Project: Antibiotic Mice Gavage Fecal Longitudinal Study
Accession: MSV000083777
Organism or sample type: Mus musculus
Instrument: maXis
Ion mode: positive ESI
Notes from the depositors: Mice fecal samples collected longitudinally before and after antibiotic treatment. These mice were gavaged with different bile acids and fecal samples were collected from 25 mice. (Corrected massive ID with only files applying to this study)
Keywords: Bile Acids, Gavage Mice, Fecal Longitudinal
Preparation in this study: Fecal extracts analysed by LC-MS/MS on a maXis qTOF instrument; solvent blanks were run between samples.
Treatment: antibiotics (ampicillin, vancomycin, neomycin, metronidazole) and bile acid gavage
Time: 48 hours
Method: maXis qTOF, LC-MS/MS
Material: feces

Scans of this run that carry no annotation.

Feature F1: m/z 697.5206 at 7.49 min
99.0822 1
109.1031 1
123.1134 1
141.1265 1
145.1059 1
148.1171 1
149.0644 1
165.0940 3
167.1249 1
173.0961 1
175.0815 1
184.0677 1
201.1169 1
204.1059 1
207.1214 1
273.1903 1
275.1699 1
280.2324 2
284.1821 1
294.2144 1
297.2375 1
303.1484 1
306.2434 1
306.2823 2
307.2921 1
310.2805 1
329.2636 1
347.2779 1
388.2926 1
451.2918 1
476.2832 1
695.3080 2
695.3517 1
695.5140 1
697.5245 100

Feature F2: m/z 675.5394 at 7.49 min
109.0992 5
121.0984 3
135.0799 3
137.1259 3
140.1182 3
143.0916 3
149.1295 7
155.1130 6
161.1328 7
187.1134 3
195.1401 4
209.1548 3
217.1875 3
223.1717 3
227.1214 4
233.0920 3
237.1854 3
245.1507 3
257.1846 3
261.2255 9
262.2292 3
279.2308 100
280.2308 19
297.1929 3
297.2420 11
298.2401 4
299.1467 3
311.2544 7
364.2424 3
367.2236 4
367.2493 4
378.2595 3
463.3093 3
497.3370 4
578.3546 3
673.3787 3

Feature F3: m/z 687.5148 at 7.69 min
97.0662 2
128.0536 2
149.1073 3
177.1282 2
181.1152 3
209.1526 3
211.0807 3
218.1963 2
221.1750 2
222.1585 2
277.1595 3
287.2279 2
310.1767 3
312.2525 2
331.2039 2
332.0857 2
332.2329 5
333.1063 2
333.2396 100
333.2862 2
334.2406 25
335.0935 2
335.2387 3
343.2728 2
361.1575 2
377.2682 52
378.2659 12
379.2773 3
390.1984 2
495.6848 2
511.2884 2
685.4940 2

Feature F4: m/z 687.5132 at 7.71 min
111.1157 3
121.1076 3
132.0914 2
173.1375 2
189.1254 2
199.1108 3
213.1245 3
219.0680 2
228.1199 2
231.1015 2
234.1842 2
277.2137 3
291.1992 2
306.2937 2
310.1749 3
333.2392 100
333.7317 3
334.2428 17
335.2167 4
335.2423 6
343.2341 3
365.2363 4
377.2143 3
377.2655 31
378.2846 5
387.3253 2
619.3439 3
685.3917 3

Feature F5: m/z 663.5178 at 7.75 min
144.0833 3
153.0438 3
189.1042 2
221.1485 3
233.1229 3
245.1632 3
263.1833 3
283.1178 3
291.2365 3
309.2411 26
310.2364 8
336.1858 3
351.2464 3
358.2368 3
367.2437 3
377.1869 3
377.2642 100
378.2746 20
379.2132 2
379.2752 5
384.2371 3
535.3362 3
541.3599 3
625.3034 4
642.4271 3
660.4370 4
661.4593 6

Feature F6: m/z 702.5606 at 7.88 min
159.0782 4
161.1350 4
184.0759 6
205.0627 4
209.1154 5
216.1781 5
235.1620 5
237.1382 5
282.2724 5
286.1852 4
293.2185 4
324.1630 5
329.1533 7
347.2530 5
348.2879 100
349.2383 8
349.2831 20
350.2963 6
373.2356 5
377.2114 5
377.2639 40
378.2650 13
379.2698 5
423.1200 4
424.2728 5
562.4444 5
699.5262 8
700.5095 4

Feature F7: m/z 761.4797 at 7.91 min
109.0990 4
151.0806 4
161.1246 6
184.0762 46
203.0606 5
209.8877 4
226.0725 4
233.1718 4
239.2298 4
263.1397 8
267.2149 4
289.2234 4
327.1819 4
377.2719 6
404.2811 4
416.1055 4
435.2400 4
451.3123 4
475.2792 4
518.3876 4
521.2907 4
619.4207 5
664.4089 6
664.4493 8
665.4364 4
717.4482 5
740.4956 4
759.5493 4
761.4850 100

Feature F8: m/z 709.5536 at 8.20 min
125.0954 5
135.1142 7
145.1010 7
175.1531 7
223.1314 6
270.1558 6
306.2828 11
312.1887 6
349.2131 6
351.2517 8
353.1983 8
353.2662 100
354.2736 20
376.1741 5
376.2422 6
379.2819 77
380.2869 20
393.2871 5
550.1155 6
707.4188 6
707.4660 12

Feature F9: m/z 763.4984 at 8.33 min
80.9520 3
102.0613 3
123.1175 3
133.0865 6
150.0469 3
177.1669 3
183.0165 3
184.0749 45
186.0777 4
189.1085 2
203.1598 3
300.2857 3
309.3027 3
325.1901 3
345.2110 3
365.3177 4
379.2674 4
393.2504 3
395.3825 3
403.2887 3
405.3137 3
406.3073 4
410.2390 3
423.3258 3
473.3784 2
620.4397 3
622.4189 4
641.4574 4
666.4370 8
667.4447 4
719.5151 3
745.4910 3
761.4132 6
761.4961 4
761.5721 3
763.4998 100

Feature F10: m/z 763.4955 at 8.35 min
86.0948 3
89.0615 4
104.1099 2
110.0654 2
117.0958 2
133.0800 3
135.1258 2
138.0944 2
167.0698 2
173.1316 2
177.1120 4
184.0733 22
185.0771 4
188.0708 3
213.0908 2
258.1790 2
332.2428 2
377.2667 2
379.2797 3
396.3400 2
399.2294 2
405.2968 3
410.3182 2
426.2519 2
429.3442 3
481.2418 2
537.3586 2
620.4155 3
648.4564 2
666.4571 7
719.4583 2
745.4971 3
760.5747 3
761.4210 3
761.4920 2
763.4989 100

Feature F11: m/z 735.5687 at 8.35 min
133.0857 5
147.1020 3
163.0394 3
179.1792 3
184.0733 10
206.1281 4
259.1739 4
264.2718 4
293.2066 4
306.2736 5
367.2556 7
377.2656 48
378.2682 6
379.2825 100
380.2845 15
381.2821 4
382.2943 4
407.2453 4
419.1969 4
446.1406 5
548.4509 3
565.2931 4
587.3366 4
699.3314 3
733.4249 5
733.4738 4

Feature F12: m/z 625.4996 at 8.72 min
109.0947 4
119.0873 10
120.0862 4
131.0799 4
168.0036 5
173.1207 4
177.0555 6
189.0888 4
192.0457 5
193.1566 5
204.9757 7
243.2087 5
261.2230 4
262.1930 4
274.1584 4
279.2314 13
297.2455 4
331.9547 8
335.2157 4
353.9761 4
393.9699 5
415.9753 4
456.0151 4
465.3783 4
475.9982 6
477.9980 6
531.4265 5
540.0056 15
558.0226 10
559.0220 4
565.3751 4
566.3415 4
622.0333 100
622.9864 6
623.0361 23
623.4109 6

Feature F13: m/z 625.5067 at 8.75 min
97.0685 4
109.0981 4
121.1040 3
135.1196 4
160.0668 4
164.0058 4
177.0573 3
177.1138 4
187.1520 3
205.1047 3
219.1431 3
223.0619 4
245.9366 6
269.9539 4
269.9783 3
279.2297 6
297.2398 5
311.0756 4
313.1614 4
327.2840 4
331.9334 4
336.2411 3
353.9112 3
368.2376 3
393.9677 6
394.0163 4
478.0185 3
539.9985 19
541.0167 5
558.0251 7
565.3707 3
606.3825 4
621.8412 6
622.0247 100
623.0275 32
623.4139 4

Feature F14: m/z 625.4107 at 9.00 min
103.0093 3
109.1053 4
165.0929 4
180.9769 3
188.1430 3
199.0200 3
206.9685 8
208.9554 4
246.9257 4
247.9271 4
266.9045 3
277.2034 3
285.9127 4
289.9486 4
291.9350 5
299.2599 4
352.9396 3
393.9823 5
456.0018 3
476.0114 8
477.9863 12
540.0061 27
541.0151 6
542.0104 3
558.0171 3
622.0302 100
623.0328 27

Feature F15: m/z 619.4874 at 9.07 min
137.0167 13
161.1245 12
162.9119 12
164.0723 12
207.1134 15
225.9625 12
241.1597 12
246.9305 13
284.2770 11
287.0907 12
289.9469 12
319.2260 16
331.9523 25
333.9443 13
334.9293 13
352.0371 17
352.9560 14
393.9818 41
398.9602 15
411.9465 14
413.9877 16
415.9673 17
422.1932 13
455.9893 22
475.9969 30
477.9855 93
478.9862 18
540.0018 100
541.0123 32
558.0170 49
559.0305 15
617.4279 14
617.4758 18
619.4906 37

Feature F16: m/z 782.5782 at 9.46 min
87.0273 4
115.0733 11
117.0896 20
133.0838 4
133.1067 4
146.9768 4
147.1045 8
157.1092 5
175.1277 11
177.0508 6
184.0727 100
185.0771 5
189.1075 4
190.0569 4
191.1308 7
224.0475 4
233.1564 5
233.1786 8
237.1562 4
275.2104 5
349.2504 4
389.2514 9
447.2796 9
450.3097 4
505.3285 4
622.3618 4
644.4717 4
780.5548 5

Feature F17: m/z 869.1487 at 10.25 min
99.0775 25
115.0781 28
117.0893 56
157.1044 18
157.1240 27
159.1366 27
175.1337 100
186.1256 14
191.1328 16
192.1565 9
215.1488 15
217.1855 14
233.1726 88
234.1743 20
244.1632 22
251.1849 11
255.1530 11
273.1873 18
291.2189 32
331.2158 9
349.2606 18
389.2453 10
447.2874 12
465.3375 10
483.3660 8
484.3549 12
487.3216 11
505.3417 13
563.3871 17
603.4016 8
621.4169 20
680.4539 10
735.4900 10
737.4964 13
790.5802 12
866.6588 9

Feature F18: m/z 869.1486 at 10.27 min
99.0839 11
101.0971 19
115.0767 29
117.0911 85
157.1204 43
159.1385 21
175.1338 88
176.1358 16
177.1178 10
186.1266 39
215.1463 34
233.1749 100
244.1698 28
250.2044 10
262.1982 12
270.7067 9
273.2043 13
291.2170 30
302.2068 14
309.2271 15
331.2124 10
331.2426 11
349.2598 22
371.2439 9
407.2960 18
442.3409 9
447.2866 22
448.2889 10
465.3441 20
505.3389 27
541.3982 14
616.4738 9
621.4240 19
679.4594 13
737.5134 11
866.6765 11

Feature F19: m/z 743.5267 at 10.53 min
99.0820 25
101.0984 15
115.0760 41
117.0920 90
118.0929 15
157.1205 58
159.1380 19
166.1244 17
175.1350 100
186.1245 67
215.1440 26
233.1738 89
234.1765 18
244.1671 24
247.8279 15
251.1842 15
273.1859 31
291.2164 30
302.2030 13
349.2594 22
380.2461 14
389.2550 34
409.2654 14
429.2821 14
438.2896 26
447.2889 37
465.3396 14
467.3027 15
505.3347 43
506.3446 21
563.3734 58
621.4147 33
622.4195 17
679.4528 31
737.5029 44
738.5008 17

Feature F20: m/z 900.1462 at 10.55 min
115.0766 29
117.0909 72
157.1207 68
158.1266 18
159.1384 35
175.1334 100
186.1256 89
197.1225 18
215.1448 24
233.1741 50
234.1754 15
244.1662 30
251.1801 15
252.1888 13
262.1930 26
270.7112 23
273.1887 30
291.2164 20
302.2034 22
302.7127 14
331.2208 16
360.2472 13
367.2621 17
389.2487 19
407.3065 14
447.2846 23
505.3368 26
561.3732 14
563.3740 22
619.4032 16
621.4287 20
622.4277 14
679.4610 25
737.4994 14
795.5472 22
853.6042 15

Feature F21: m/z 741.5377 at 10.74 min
87.0424 19
99.0823 15
115.0760 59
117.0920 63
157.1046 35
157.1203 33
175.1329 83
186.1224 100
197.1128 18
215.1475 49
233.1734 56
244.1627 35
267.1709 23
273.1813 50
291.2186 32
292.2136 14
302.2110 26
380.2413 17
387.2337 24
389.2533 48
409.2684 23
438.2894 31
447.2899 57
448.2941 32
467.3112 27
467.8249 15
496.3344 20
505.3346 29
561.3690 15
563.3711 17
621.4155 47
622.4175 14
679.4543 30
680.4600 16
737.5002 35
738.5129 22

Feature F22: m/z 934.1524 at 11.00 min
99.0821 5
101.0989 7
135.1012 5
145.1277 5
157.0917 6
157.1234 6
175.1405 11
186.1202 8
210.9533 5
215.1369 5
215.1634 7
233.1682 12
244.1640 10
251.1855 5
273.1889 18
344.8658 5
408.9564 5
448.3043 5
464.9263 5
494.9947 5
505.3359 5
545.3376 5
621.4186 10
622.4239 10
677.4570 6
796.5275 7
864.4645 5
911.6097 5
921.5801 5
929.6719 6
930.1370 5
930.6375 6
931.6407 100
932.1493 65
932.6461 62
934.1558 8

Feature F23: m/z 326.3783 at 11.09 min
184.2021 10
185.2059 5
186.1790 5
186.2195 92
187.1896 5
326.3750 100

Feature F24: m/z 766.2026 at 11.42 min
115.0744 5
117.0906 4
157.1255 5
175.1298 5
176.1353 5
186.1212 20
206.1353 6
228.8136 14
233.1714 7
244.1581 5
247.8302 8
248.1643 5
255.1548 4
267.1725 6
273.1821 9
286.8585 7
302.2090 7
325.2170 9
389.2494 7
409.2668 13
438.2829 16
438.7866 7
467.3010 17
467.8072 8
496.3266 15
505.3275 5
525.3588 5
554.3718 6
612.4191 5
621.4102 4
670.9468 4
679.4564 10
737.4957 6
738.5146 7
764.1923 71
764.5244 100

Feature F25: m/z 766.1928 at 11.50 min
157.1052 12
157.1228 15
175.1330 7
186.1239 10
216.1502 8
233.1774 10
235.1580 9
244.1716 8
247.8332 19
267.1726 10
273.1839 18
306.1998 7
351.7432 8
380.2451 15
389.2491 8
408.2705 7
409.2646 22
409.7693 18
438.2896 15
438.7863 17
447.3046 23
467.3134 13
467.8140 12
496.3370 15
496.8411 20
505.3344 10
524.8412 12
525.3584 19
583.3865 9
621.4235 8
639.4971 16
640.4940 14
679.4631 14
737.4997 15
764.1904 93
764.5321 100

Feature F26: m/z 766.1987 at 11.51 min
115.0771 5
117.0920 12
157.1217 12
175.1307 14
186.1197 12
215.1456 12
233.1744 11
244.1638 13
247.8266 14
248.1649 11
273.1905 8
302.7082 6
325.2142 6
344.8954 7
345.2241 5
351.2299 11
389.2659 5
409.2620 26
409.7755 8
438.2897 12
438.7988 8
447.2986 9
467.3022 13
467.8134 6
496.3331 12
496.8363 10
505.3344 6
525.3540 8
554.3253 5
583.3810 5
621.4206 5
639.4976 17
640.5110 8
737.5039 8
764.1886 85
764.5234 100

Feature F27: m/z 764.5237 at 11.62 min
101.0723 15
115.0765 7
117.0914 9
157.1046 8
175.1310 18
186.1255 23
206.1429 11
215.1443 8
233.1770 9
244.1656 18
247.8266 13
273.1860 10
302.2057 8
305.8716 10
306.1991 5
325.2182 6
331.2295 11
342.2254 7
380.2448 11
389.2493 8
409.2656 17
409.7723 7
438.2880 18
438.7887 9
447.2882 9
467.3079 15
467.8080 8
505.3359 9
554.3804 9
563.3764 6
621.4061 7
639.4925 32
640.5010 16
679.4573 10
737.5017 11
764.5254 100

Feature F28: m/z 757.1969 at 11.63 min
117.0918 15
160.1406 6
175.1337 23
186.1226 5
206.8609 5
215.1473 9
233.1708 14
255.1625 5
313.2006 6
359.2009 6
362.9370 5
367.2610 5
380.2583 7
380.7569 5
391.2450 5
394.9902 5
409.2700 8
447.3015 8
546.9278 6
584.3820 5
619.4899 4
624.6322 5
639.4973 100
640.4337 5
640.4995 43
641.5059 9

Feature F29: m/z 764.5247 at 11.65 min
101.0703 29
117.0899 8
157.1227 8
175.1332 14
186.1259 25
215.1475 19
228.8141 10
233.1748 12
244.1651 18
247.8309 15
267.1702 8
273.1862 10
302.2088 13
331.2289 7
380.2468 14
380.7475 7
389.2455 11
409.2646 19
409.7695 11
438.2914 20
447.2853 9
467.3102 24
495.3293 7
496.3365 16
496.8389 10
505.3268 9
525.3551 10
554.3724 12
554.8747 8
583.4017 13
621.4219 9
639.4935 64
640.4987 25
679.4585 12
737.5022 10
764.5306 100

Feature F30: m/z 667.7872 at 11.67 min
117.0928 17
157.1037 15
157.1201 11
175.1336 21
186.1244 53
197.1141 12
215.1440 23
244.1650 20
247.8243 8
255.1633 8
267.1820 7
273.1848 10
291.2181 8
302.2033 7
313.2025 11
331.2059 9
351.2273 13
380.2508 7
380.7450 14
389.2509 24
400.2610 7
409.2570 12
409.7702 8
429.2833 8
438.2839 27
447.2940 29
448.2972 9
467.3022 7
496.8325 8
505.3304 23
506.3301 12
525.3486 9
545.3684 7
563.3837 16
621.4119 16
667.7832 100
